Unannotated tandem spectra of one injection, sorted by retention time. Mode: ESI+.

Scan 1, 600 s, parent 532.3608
209.2356 57, 363.4101 63, 383.3878 68
395.2392 109, 395.7261 90, 417.1060 59
521.3783 76, 521.8141 64, 521.8642 62
529.3693 74, 529.4120 61, 530.4122 115
530.5297 80, 532.3575 999

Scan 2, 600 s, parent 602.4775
149.1058 66, 151.0759 65, 266.2455 70
274.2417 74, 314.2779 72, 317.7223 72
318.2369 70, 478.3233 72, 584.4480 70
598.8903 66, 599.4261 78, 599.4625 68
600.4412 75, 602.4751 999

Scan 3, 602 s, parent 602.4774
158.9705 77, 274.2286 63, 285.1557 69
286.1716 63, 298.8334 59, 349.3029 62
359.2374 59, 537.8068 67, 569.3526 61
582.5102 69, 600.4238 86, 600.4601 70
600.5019 96, 602.4781 999

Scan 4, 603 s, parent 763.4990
273.1883 110, 295.1020 80, 295.2354 74
313.2750 173, 317.2116 189, 465.3549 82
469.2771 403, 471.3138 80, 489.2487 86
519.2942 153, 522.5990 103, 535.2845 117
651.5189 74, 763.4976 999

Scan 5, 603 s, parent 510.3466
115.9314 62, 129.0484 58, 210.1149 67
286.1617 58, 314.2908 83, 406.3924 68
453.7874 57, 471.1018 64, 481.2578 58
493.2911 71, 499.3657 59, 508.4396 78
508.5824 737, 510.3449 999

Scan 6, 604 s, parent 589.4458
132.0822 46, 173.0981 50, 173.1295 46
229.1922 46, 313.2753 88, 314.2767 61
333.2059 141, 361.2624 46, 421.1526 51
433.7189 48, 586.4239 75, 586.5573 49
587.4263 302, 589.4423 999

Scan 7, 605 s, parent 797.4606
95.0879 90, 103.0377 83, 226.9548 87
313.2760 177, 336.1826 94, 368.7531 85
388.8596 96, 494.5561 87, 533.2690 142
534.2742 133, 761.4807 999, 762.4813 465
794.5530 87, 797.4530 766

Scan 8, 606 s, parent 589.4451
125.1354 72, 169.1071 103, 239.1878 69
267.2112 66, 277.2461 68, 299.3016 69
333.2050 97, 411.4197 126, 521.3232 106
534.5947 77, 574.4969 97, 575.4705 71
587.4233 320, 589.4435 999

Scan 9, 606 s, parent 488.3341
133.0905 82, 208.2064 80, 232.1272 100
299.2810 80, 308.8699 92, 325.3670 104
351.1990 96, 400.9818 88, 477.3361 82
477.8537 90, 478.3454 100, 486.3511 106
486.5061 92, 488.3335 999

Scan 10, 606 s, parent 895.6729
123.1198 97, 261.2555 110, 289.2911 174
489.4988 417, 490.5040 137, 507.5134 322
508.5215 123, 525.5263 528, 526.5275 222
527.5236 103, 543.5370 999, 544.5443 288
545.5328 154, 719.6135 114

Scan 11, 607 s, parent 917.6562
226.9569 45, 338.8405 46, 404.3523 42
435.1746 37, 522.5920 56, 567.3063 35
599.4297 53, 641.4227 34, 725.9805 35
747.5023 35, 785.6765 35, 856.4861 34
914.7482 33, 917.6565 999

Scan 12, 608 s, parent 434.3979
159.0122 140, 184.8842 40, 252.8706 39
318.2441 74, 319.0897 54, 320.8634 89
334.3201 52, 339.2717 111, 373.7919 53
390.8044 57, 429.2906 45, 431.4335 46
434.3960 999

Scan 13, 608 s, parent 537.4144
107.0869 42, 146.0738 49, 208.2063 65
227.0907 43, 264.2725 89, 265.2649 42
283.2733 42, 333.2256 42, 360.1923 44
389.4049 44, 520.5071 50, 521.5157 67
535.3485 43, 537.4098 999

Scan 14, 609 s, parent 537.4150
144.0793 67, 208.2062 123, 209.2069 70
264.2708 99, 266.2985 59, 282.2727 99
336.9299 67, 358.3439 59, 466.3249 82
479.8657 62, 518.4475 178, 520.5152 247
521.5223 94, 537.4109 999

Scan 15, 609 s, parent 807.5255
301.0893 148, 313.2715 115, 373.1070 179
385.1801 127, 386.1865 87, 494.5660 184
497.3050 185, 569.3303 184, 639.3722 245
640.3746 88, 641.3605 82, 789.5174 194
805.5051 238, 807.5243 999

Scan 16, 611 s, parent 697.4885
133.0720 83, 158.9654 102, 173.0482 82
226.9587 117, 312.3072 88, 350.2855 70
430.9120 102, 439.3405 70, 567.4580 72
628.5237 80, 630.4638 98, 695.4850 114
695.5320 93, 697.4850 999

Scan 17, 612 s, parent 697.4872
226.9425 49, 308.8938 40, 321.2438 34
424.2369 35, 424.9054 38, 430.9136 39
630.4712 93, 631.4531 34, 631.4894 32
652.4636 45, 653.4501 32, 694.5462 36
695.4706 35, 697.4853 999

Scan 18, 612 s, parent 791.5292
156.0403 91, 185.0434 88, 204.1792 86
333.2434 84, 373.2348 88, 489.2668 82
497.3088 382, 517.2757 118, 518.2824 124
535.2792 102, 783.0054 82, 789.5003 237
789.5516 160, 791.5250 999

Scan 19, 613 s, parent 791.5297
99.0445 36, 175.1515 55, 226.9545 55
393.3063 37, 475.3211 45, 497.3072 208
498.3164 43, 535.2942 65, 543.2904 34
722.5007 36, 787.5013 60, 788.5002 83
789.5119 272, 791.5266 999

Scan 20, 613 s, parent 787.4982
121.1115 205, 133.1048 197, 211.2005 205
259.1999 316, 275.2146 213, 313.2711 304
314.1878 201, 497.3053 399, 535.2928 742
692.4363 237, 769.5804 229, 784.5295 241
785.5951 269, 787.4958 999

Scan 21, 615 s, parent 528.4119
171.1420 114, 187.0336 133, 297.8943 107
376.3159 112, 423.4829 94, 468.4410 135
493.3959 96, 525.3383 121, 525.6130 135
526.3191 190, 526.4216 96, 526.4853 222
526.8226 96, 528.4090 999

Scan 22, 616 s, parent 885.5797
189.0132 29, 226.9482 38, 301.1400 55
410.4706 28, 413.2654 323, 414.2702 96
494.3878 34, 494.5649 223, 495.2985 999
495.4354 61, 495.5721 82, 496.3012 329
497.3068 92, 885.5767 65

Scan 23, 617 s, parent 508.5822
122.0619 81, 142.9404 86, 184.8896 83
188.1050 88, 256.2923 78, 306.8979 132
330.0685 81, 385.1628 83, 413.2665 351
443.4223 102, 444.4252 120, 492.5554 93
506.3272 96, 508.5806 999

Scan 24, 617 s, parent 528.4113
105.0351 125, 131.0797 127, 162.0871 122
185.8842 110, 226.9496 154, 254.1493 137
414.2745 110, 463.9079 113, 508.4163 113
516.3770 113, 522.3369 110, 525.6098 156
526.3667 144, 528.4063 999

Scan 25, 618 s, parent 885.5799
250.0506 64, 410.4710 153, 413.2646 459
414.2745 151, 473.1008 95, 494.3819 148
494.5644 806, 495.2994 999, 495.3845 107
495.5685 310, 496.3015 220, 821.5913 106
883.5673 70, 885.5684 207

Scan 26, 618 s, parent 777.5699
164.9144 127, 197.9202 81, 216.9254 88
234.0168 79, 255.1846 77, 308.1948 99
309.1319 136, 413.2620 90, 460.3011 79
494.5716 109, 542.2462 83, 584.3796 79
711.4880 100, 777.5698 999

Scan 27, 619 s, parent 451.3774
164.1537 34, 221.1375 38, 224.1279 38
228.2329 44, 257.7568 51, 268.8414 36
303.7733 34, 307.1963 30, 387.0243 37
402.8365 33, 412.2504 32, 413.2675 209
449.4979 31, 451.3759 999

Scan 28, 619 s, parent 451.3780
200.1973 15, 207.2105 15, 226.9583 16
290.2085 22, 292.9988 21, 315.2362 15
340.2738 24, 381.3051 21, 386.2020 16
392.7496 23, 413.2643 53, 430.2593 15
449.3487 17, 451.3746 999

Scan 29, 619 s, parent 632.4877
147.0396 100, 157.0936 100, 223.1990 110
226.9548 211, 313.2675 128, 362.9305 167
430.9069 193, 435.3255 122, 446.2667 104
612.4992 95, 629.4381 104, 630.4670 132
630.5499 122, 632.4860 999

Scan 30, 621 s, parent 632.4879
133.0766 43, 141.0376 44, 158.9641 107
226.9532 193, 362.9237 100, 404.3174 49
420.3071 46, 430.9094 209, 434.3177 53
464.3350 50, 614.4724 72, 629.4851 52
630.4825 111, 632.4873 999

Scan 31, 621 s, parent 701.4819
158.9617 62, 186.0715 67, 226.9477 99
317.1302 59, 317.2259 63, 362.9229 108
466.5471 77, 494.5689 80, 566.8864 80
630.4261 74, 632.4803 93, 655.4868 61
699.4839 62, 701.4815 999

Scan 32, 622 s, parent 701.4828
183.1428 39, 213.0878 50, 226.9504 176
241.0812 40, 252.8722 39, 264.2390 40
306.2169 41, 362.9310 61, 430.9129 138
498.9025 69, 519.3890 49, 543.5170 39
632.4842 42, 701.4796 999

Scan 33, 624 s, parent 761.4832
159.9653 64, 182.1419 58, 257.1082 75
275.2010 58, 296.0865 61, 301.2907 66
478.2395 59, 522.6006 71, 533.2455 110
533.2819 115, 597.4412 61, 689.5052 81
758.5147 76, 761.4792 999

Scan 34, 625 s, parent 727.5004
142.9441 15, 226.9515 25, 313.2711 20
335.1259 17, 364.2864 14, 466.5216 14
497.2983 17, 524.8343 17, 570.4573 15
660.7975 14, 669.4807 14, 709.5124 14
725.5335 21, 727.4946 999

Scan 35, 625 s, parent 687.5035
142.9417 100, 174.0784 135, 216.1403 76
331.2335 83, 356.2101 80, 371.2290 78
454.2486 87, 564.4740 82, 604.3843 98
624.5024 111, 640.4441 85, 684.5554 132
685.4307 135, 687.4997 999

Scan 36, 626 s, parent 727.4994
147.1170 20, 226.9505 40, 362.9222 21
456.8458 21, 524.8221 20, 621.4476 28
685.4473 37, 686.4468 22, 723.3935 20
724.3704 21, 725.3894 48, 725.4882 27
725.5482 32, 727.4961 999

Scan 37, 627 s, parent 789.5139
226.9556 145, 441.2475 153, 467.5384 152
497.3139 394, 498.3065 184, 515.8928 114
627.3858 98, 719.4678 387, 720.4724 125
721.4644 98, 787.0358 91, 787.4840 103
787.5685 212, 789.5097 999

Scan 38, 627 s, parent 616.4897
194.1249 88, 250.9451 100, 320.2885 100
357.3493 86, 416.8577 96, 462.3827 98
571.3135 88, 598.4723 127, 601.2035 90
613.3733 147, 613.4400 590, 614.4433 391
614.7330 88, 616.4861 999

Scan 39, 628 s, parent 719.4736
226.9528 53, 243.0845 21, 257.2165 20
335.2498 23, 430.9179 20, 441.2437 106
442.2490 48, 471.0984 21, 519.2931 42
526.5455 23, 570.4707 31, 716.7820 26
717.5905 21, 719.4701 999

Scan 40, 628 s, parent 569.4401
90.9778 61, 109.1022 47, 137.1317 49
158.9655 60, 199.1484 54, 226.9493 71
269.1238 50, 362.9281 71, 363.9309 66
452.6553 58, 504.7963 55, 566.4875 54
567.4513 110, 569.4390 999

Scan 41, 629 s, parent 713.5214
115.0221 61, 141.1674 67, 164.9260 67
208.2203 61, 217.0543 93, 229.0591 55
266.1446 58, 270.0257 58, 285.3166 57
430.9087 67, 566.3341 68, 693.5836 57
711.5314 113, 713.5162 999

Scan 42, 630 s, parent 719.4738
103.0477 93, 123.1175 109, 271.1621 95
319.0897 117, 328.2849 93, 332.1946 113
336.2407 101, 419.2673 97, 441.2492 271
442.2405 160, 519.2932 202, 551.3545 89
716.5649 180, 719.4709 999

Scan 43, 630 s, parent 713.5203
147.0496 92, 179.1304 76, 261.2292 78
301.0981 96, 335.1248 103, 442.8871 94
444.8602 78, 446.8775 106, 493.3348 76
495.2907 76, 569.4462 78, 617.7872 79
711.5164 166, 713.5171 999

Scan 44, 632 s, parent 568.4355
149.1227 28, 160.1419 36, 226.9528 107
294.9401 81, 362.9279 159, 430.9163 80
489.2716 30, 533.3247 28, 545.3514 30
565.4354 37, 566.3933 47, 566.4769 85
566.5788 31, 568.4324 999

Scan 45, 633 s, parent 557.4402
124.1664 42, 226.9498 41, 251.1471 40
267.1035 36, 270.9326 40, 279.1978 41
309.2055 43, 422.8788 45, 450.0721 38
462.4687 40, 553.8901 40, 554.8695 40
555.3493 50, 557.4374 999

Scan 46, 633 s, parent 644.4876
112.1249 98, 151.0734 100, 152.0339 94
164.9235 100, 182.0466 98, 320.2534 112
334.2290 94, 405.2811 94, 448.3019 116
460.2671 102, 476.3292 347, 626.4912 121
628.5658 104, 644.4831 999

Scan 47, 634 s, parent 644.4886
151.0745 94, 173.1292 78, 182.0535 65
306.2690 78, 321.2589 122, 346.2774 86
362.2734 102, 390.2585 67, 416.3027 82
418.2942 82, 448.3105 116, 476.3369 180
642.5002 89, 644.4842 999

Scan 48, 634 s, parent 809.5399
201.0375 203, 315.1042 136, 373.1114 144
485.2245 134, 497.3080 316, 498.3145 223
527.2918 165, 569.3286 185, 721.4485 301
722.4551 173, 745.4857 116, 791.5208 142
807.3594 165, 809.5342 999

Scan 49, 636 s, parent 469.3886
116.0511 17, 172.0675 21, 213.2271 17
214.2572 16, 242.2886 20, 303.1213 17
374.1723 17, 405.1445 20, 425.4511 19
466.5329 441, 466.7969 18, 467.3661 17
467.5369 379, 469.3864 999

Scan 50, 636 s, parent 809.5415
185.0444 75, 315.1038 112, 335.2217 79
371.1696 81, 385.1795 80, 457.2029 85
497.3088 191, 498.3216 83, 507.3618 85
569.3310 145, 721.4509 233, 722.4483 174
807.5317 102, 809.5391 999

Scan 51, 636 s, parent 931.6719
177.0901 36, 380.9866 28, 397.4734 27
480.5539 30, 494.5793 48, 522.5969 25
566.2819 25, 682.2974 41, 708.3766 27
796.7789 30, 888.2448 26, 928.6013 28
929.6420 38, 931.6649 999

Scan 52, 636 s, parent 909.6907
226.9520 227, 471.4898 178, 489.5063 258
490.5050 201, 507.5117 227, 508.5178 197
525.5237 859, 526.5261 399, 543.5338 999
544.5370 531, 545.5341 206, 769.4810 359
770.4886 325, 771.5097 143

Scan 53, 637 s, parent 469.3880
155.0202 18, 172.1228 20, 213.2418 18
215.2549 19, 236.9917 19, 242.2868 27
302.1798 22, 307.2521 21, 358.3021 19
364.2868 24, 464.8428 18, 466.5338 418
467.5398 384, 469.3860 999

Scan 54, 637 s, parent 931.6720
226.9563 28, 341.2111 30, 389.8604 30
520.3056 28, 528.1983 30, 579.5303 31
679.3121 34, 737.5754 27, 741.5730 49
741.6158 28, 769.4644 44, 928.5836 34
929.6961 33, 931.6696 999

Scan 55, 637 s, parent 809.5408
138.1358 112, 185.0439 166, 320.1854 137
371.1632 114, 373.1244 168, 425.2052 156
485.2316 116, 569.3297 135, 583.3536 114
612.4034 125, 721.4438 274, 722.4775 127
807.5294 158, 809.5415 999

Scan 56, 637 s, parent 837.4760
307.2173 62, 390.2259 54, 491.2588 73
492.2578 66, 519.2898 80, 566.8861 90
706.3479 56, 746.4628 65, 769.4837 999
770.4895 329, 771.4909 122, 791.4749 55
833.5214 59, 834.5344 88

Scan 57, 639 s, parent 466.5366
158.9631 19, 235.2459 19, 242.2780 36
329.2019 19, 333.3242 20, 341.3405 19
370.2874 25, 406.3203 18, 415.2755 20
443.3006 18, 450.3854 19, 462.8591 21
464.4276 19, 466.5347 999

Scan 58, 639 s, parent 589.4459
121.0987 93, 164.9178 200, 313.2795 103
356.2675 97, 420.6587 97, 486.8497 95
522.4557 113, 555.3347 99, 572.3002 93
574.5236 101, 586.5137 119, 587.4244 147
587.5462 180, 589.4421 999

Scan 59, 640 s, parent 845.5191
184.8898 36, 201.1635 43, 226.9537 56
309.9271 29, 313.1942 30, 363.9417 30
436.8726 35, 475.3205 36, 522.5961 37
535.2781 35, 543.2968 269, 544.2976 87
646.8431 30, 845.5169 999

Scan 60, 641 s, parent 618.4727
146.1178 14, 150.0643 12, 314.2798 12
320.2559 19, 336.2562 11, 374.2691 13
392.2788 29, 421.3179 14, 476.3265 16
519.3535 22, 600.4671 14, 615.4641 34
616.4682 34, 618.4709 999

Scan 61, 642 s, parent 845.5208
197.1203 48, 226.9538 83, 263.7734 67
277.1465 48, 326.2110 54, 425.4969 71
508.5541 65, 543.2928 413, 544.2950 119
783.8531 48, 842.6083 51, 843.4883 57
843.6994 69, 845.5176 999

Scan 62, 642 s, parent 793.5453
177.0983 110, 302.1799 116, 313.2667 119
401.1369 107, 480.5545 110, 497.3114 197
498.3128 208, 659.2475 119, 789.4800 132
790.5104 166, 791.5226 172, 791.6234 161
791.7017 139, 793.5471 999

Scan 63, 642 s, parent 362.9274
54.0431 154, 158.9641 910, 167.0325 130
173.0796 154, 190.1717 164, 224.9393 123
226.9518 999, 228.9479 123, 251.1535 140
350.2072 144, 360.2495 387, 361.1962 222
361.2411 154, 361.2846 192

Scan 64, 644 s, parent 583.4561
164.9208 33, 166.0514 21, 232.1331 21
235.1479 23, 237.1236 21, 312.2931 23
353.2195 22, 362.9284 31, 386.8641 24
513.4147 23, 580.4451 24, 580.5264 27
581.5002 52, 583.4565 999

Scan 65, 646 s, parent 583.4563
120.1041 72, 131.0890 78, 179.1465 70
226.9548 119, 242.9237 67, 301.1742 64
352.7373 72, 424.3812 68, 447.9091 70
516.9250 65, 555.3906 73, 581.4178 72
581.4721 111, 583.4527 999

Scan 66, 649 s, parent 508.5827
135.1094 46, 137.1272 35, 142.9383 152
256.2956 69, 269.0360 36, 341.9655 33
410.4746 33, 413.4194 37, 441.3829 37
441.8011 36, 482.3845 34, 489.3423 33
506.5491 34, 508.5814 999

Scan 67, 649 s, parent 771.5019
158.9655 189, 226.9503 216, 430.9076 120
491.2638 119, 492.2601 113, 493.2805 206
494.2660 108, 494.3034 116, 498.9044 125
519.2990 220, 679.5184 111, 768.5361 98
769.4814 338, 771.5044 999

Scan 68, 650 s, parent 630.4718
123.0424 737, 125.9404 720, 226.9554 901
356.2295 704, 364.2397 671, 430.9068 999
512.0717 688, 544.1160 786, 558.8808 704
562.5143 770, 566.5419 835, 609.4406 671
627.4738 999, 628.4888 950

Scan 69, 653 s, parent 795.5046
121.1073 69, 226.9508 188, 294.9375 86
442.2906 64, 491.2585 140, 545.3073 65
592.8234 74, 660.7968 70, 791.5220 127
792.5290 91, 793.4745 115, 793.5302 169
793.6578 134, 795.5004 999

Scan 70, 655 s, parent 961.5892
226.9528 169, 494.5973 90, 573.4144 81
611.3781 83, 659.3640 119, 660.3635 115
661.3499 88, 767.3527 83, 772.4886 99
799.5420 106, 801.5157 95, 823.5446 81
959.6765 83, 961.5886 999

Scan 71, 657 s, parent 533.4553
226.9559 202, 245.2185 86, 253.2399 69
261.2456 77, 352.3473 73, 366.2997 69
379.7919 81, 380.3488 75, 410.3338 79
497.2908 77, 531.3813 131, 531.5455 116
531.5818 81, 533.4527 999

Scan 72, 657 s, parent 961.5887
107.0829 73, 247.1233 83, 285.8217 78
352.9056 80, 540.4273 97, 549.4126 78
659.3683 112, 705.3271 114, 797.5195 182
798.5065 133, 799.5264 90, 828.5330 76
958.8806 90, 961.5782 999

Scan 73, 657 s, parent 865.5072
299.0723 60, 494.5517 44, 519.2917 190
520.2905 44, 559.2762 57, 593.4494 50
793.5428 40, 797.5159 999, 798.5201 577
798.6310 40, 799.5250 173, 819.5004 104
820.5040 51, 862.6059 41

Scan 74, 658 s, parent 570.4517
166.1590 19, 184.8870 18, 226.9436 17
235.2027 18, 238.2171 31, 272.2622 28
281.2108 40, 284.2387 17, 298.2420 16
552.4518 76, 553.4625 32, 567.3866 17
568.4434 27, 570.4496 999

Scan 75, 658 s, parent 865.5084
226.9494 129, 299.0652 100, 445.2925 57
519.2911 62, 520.2844 68, 559.2789 84
797.5162 999, 798.5219 592, 799.5189 251
819.4857 75, 862.6104 69, 863.2266 57
863.5184 61, 863.7117 57

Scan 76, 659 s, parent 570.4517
108.0820 11, 158.9655 15, 226.9474 14
301.1777 11, 362.9279 29, 392.7941 12
486.6826 10, 527.2600 10, 552.4685 30
567.3995 15, 567.4658 14, 568.4390 27
568.5519 17, 570.4491 999

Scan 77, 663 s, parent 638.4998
163.1096 67, 223.1751 71, 226.9513 100
301.1838 70, 362.9254 91, 381.2117 70
384.2738 67, 430.9147 99, 434.8913 73
452.2019 73, 570.4464 161, 574.4427 77
636.4270 392, 638.4943 999

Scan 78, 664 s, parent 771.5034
158.9624 46, 226.9525 119, 362.9292 89
430.9162 120, 491.2581 119, 498.9014 109
521.3051 106, 566.8868 82, 638.4932 45
767.5535 51, 768.5799 46, 769.4933 57
769.5709 77, 771.4976 999

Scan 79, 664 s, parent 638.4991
127.1424 86, 142.9441 126, 158.9639 115
226.9499 126, 318.2612 81, 396.2083 69
430.9179 78, 438.2236 118, 503.3348 69
507.2271 78, 570.4503 120, 636.4240 322
636.8929 129, 638.4944 999

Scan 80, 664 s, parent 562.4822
226.9540 130, 245.1274 91, 259.2029 122
269.2902 114, 283.2367 165, 362.9247 190
430.9046 89, 495.1524 85, 505.1941 114
523.2874 103, 559.3903 101, 560.4132 159
560.4932 149, 562.4789 999

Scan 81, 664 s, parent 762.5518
95.0818 92, 164.9219 82, 226.9553 130
314.2299 79, 348.2853 132, 382.3240 81
390.2687 97, 446.8914 89, 461.9887 99
508.5772 130, 522.6027 166, 760.4967 110
760.8704 86, 762.5431 999

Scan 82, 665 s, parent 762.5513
226.9512 60, 251.2007 26, 337.2780 37
348.2891 33, 430.9082 32, 495.5706 35
522.5984 70, 556.8401 26, 672.9464 34
759.5973 27, 760.0201 27, 760.6461 38
760.8716 56, 762.5474 999

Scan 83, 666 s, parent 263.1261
182.8762 65, 194.1471 88, 205.0020 55
227.1384 52, 235.1233 59, 243.1281 65
245.9104 76, 248.1188 58, 261.0296 64
261.1298 336, 263.1254 999

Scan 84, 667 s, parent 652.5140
193.0949 72, 226.9617 75, 311.1861 79
398.2812 84, 447.9088 98, 459.5416 71
465.2723 74, 481.3839 74, 570.4392 88
604.3680 70, 649.4719 136, 650.4500 82
650.5038 74, 652.5109 999

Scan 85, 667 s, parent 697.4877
144.1007 75, 174.9410 98, 226.9497 73
291.2407 70, 339.1996 75, 430.9160 88
632.4814 171, 650.5736 72, 683.5051 75
694.5621 75, 694.9584 72, 695.5521 153
695.6274 90, 697.4860 999

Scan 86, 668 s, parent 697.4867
158.9703 72, 168.1428 82, 226.9508 145
277.1429 73, 400.3437 75, 498.9200 87
617.5937 76, 632.4850 84, 693.5713 212
693.6520 101, 694.5844 182, 695.5447 146
695.5591 269, 697.4832 999

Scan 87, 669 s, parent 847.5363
135.1208 88, 145.0555 90, 218.9586 92
226.9490 154, 242.9233 88, 311.1858 82
378.8144 82, 494.5603 108, 544.2855 109
545.3118 175, 547.3188 82, 710.5379 85
845.5483 193, 847.5310 999

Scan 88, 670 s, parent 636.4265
158.9651 121, 226.9516 269, 362.9286 222
397.2104 114, 398.2243 85, 430.9122 262
432.9299 82, 438.2292 116, 570.4551 120
572.4666 106, 573.4999 88, 620.4465 111
633.4601 189, 636.4230 999

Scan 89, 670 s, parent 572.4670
141.0565 125, 250.2617 131, 265.1134 101
280.2565 96, 298.9813 92, 316.1952 96
347.7867 105, 371.8972 101, 487.4729 90
527.3391 90, 560.3921 94, 570.3392 92
570.4468 212, 572.4634 999

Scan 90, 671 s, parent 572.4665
135.0007 47, 142.9397 49, 158.9630 51
193.1254 32, 408.9962 33, 461.8701 33
552.5004 39, 556.4720 41, 569.3625 33
569.4393 35, 570.3489 62, 570.4517 270
570.5584 37, 572.4645 999

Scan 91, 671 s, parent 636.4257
136.0526 77, 158.9620 129, 226.9550 181
302.2874 79, 322.8588 110, 362.9222 112
396.2159 146, 430.9134 322, 438.2265 184
570.4505 212, 572.4637 181, 574.5445 81
633.4474 91, 636.4217 999

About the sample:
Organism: Cyanobacteria
Instrument: maXis
Preparation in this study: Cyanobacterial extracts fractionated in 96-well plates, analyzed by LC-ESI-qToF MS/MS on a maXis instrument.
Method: LC-ESI-qToF MS/MS, maXis
Project: Cyanobacteria
